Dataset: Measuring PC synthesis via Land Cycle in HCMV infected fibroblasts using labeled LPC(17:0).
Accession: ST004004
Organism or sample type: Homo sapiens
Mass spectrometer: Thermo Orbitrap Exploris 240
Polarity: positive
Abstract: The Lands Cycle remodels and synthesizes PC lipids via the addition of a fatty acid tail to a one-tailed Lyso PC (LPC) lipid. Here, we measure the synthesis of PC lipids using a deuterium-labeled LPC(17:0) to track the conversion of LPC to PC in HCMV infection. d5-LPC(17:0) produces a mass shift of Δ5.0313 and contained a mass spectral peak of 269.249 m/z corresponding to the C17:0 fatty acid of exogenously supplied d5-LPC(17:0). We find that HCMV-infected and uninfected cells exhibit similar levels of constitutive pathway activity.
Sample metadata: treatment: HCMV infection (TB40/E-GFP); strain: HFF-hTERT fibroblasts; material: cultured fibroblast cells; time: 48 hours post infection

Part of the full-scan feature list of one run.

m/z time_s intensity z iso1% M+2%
1550.4042 767 1.1e5 - - -
951.7767 767 5.7e4 1 81 -
835.2381 767 5.3e4 - - -
1014.9412 768 6.5e5 1 69 33
717.5941 768 3.2e5 1 54 -
766.7425 768 3.0e5 1 68 -
1026.9409 768 2.9e5 1 66 -
1380.2522 768 2.3e5 1 98 43
1375.2971 768 1.1e5 1 106 -
778.7426 768 8.6e4 - - -
786.5990 768 8.1e4 - - -
942.8472 768 5.2e5 1 71 -
836.8053 768 4.3e5 1 59 15
935.8023 768 3.4e5 1 56 23
920.8988 768 2.7e5 1 68 20
563.5394 768 5.8e4 - - -
841.7607 769 1.8e5 1 73 -
734.6804 769 1.5e5 1 57 -
947.8025 769 1.1e5 1 69 -
901.7243 769 1.1e5 - - -
818.7740 769 1.0e5 1 56 -
860.8049 769 5.9e4 - - -
1064.9564 769 5.3e4 - - -
897.8625 770 4.1e5 1 70 24
981.9567 770 2.6e5 1 65 -
910.8203 770 1.9e5 1 73 -
994.9148 770 1.1e5 1 76 -
934.8782 771 4.9e5 1 71 -
772.6957 771 3.0e5 1 62 -
913.7604 771 2.9e5 1 69 23
856.7893 771 1.9e5 1 75 20
777.6511 771 1.4e5 1 62 -
924.8355 771 7.8e4 - - -
906.8836 772 1.0e5 - - -
867.7763 772 1.2e5 1 61 -
1052.9566 772 6.5e4 - - -
862.8210 773 2.6e5 1 54 24
980.7771 773 6.7e4 2 145 -
946.9147 774 2.5e5 1 67 -
1345.1467 774 2.2e5 1 79 -
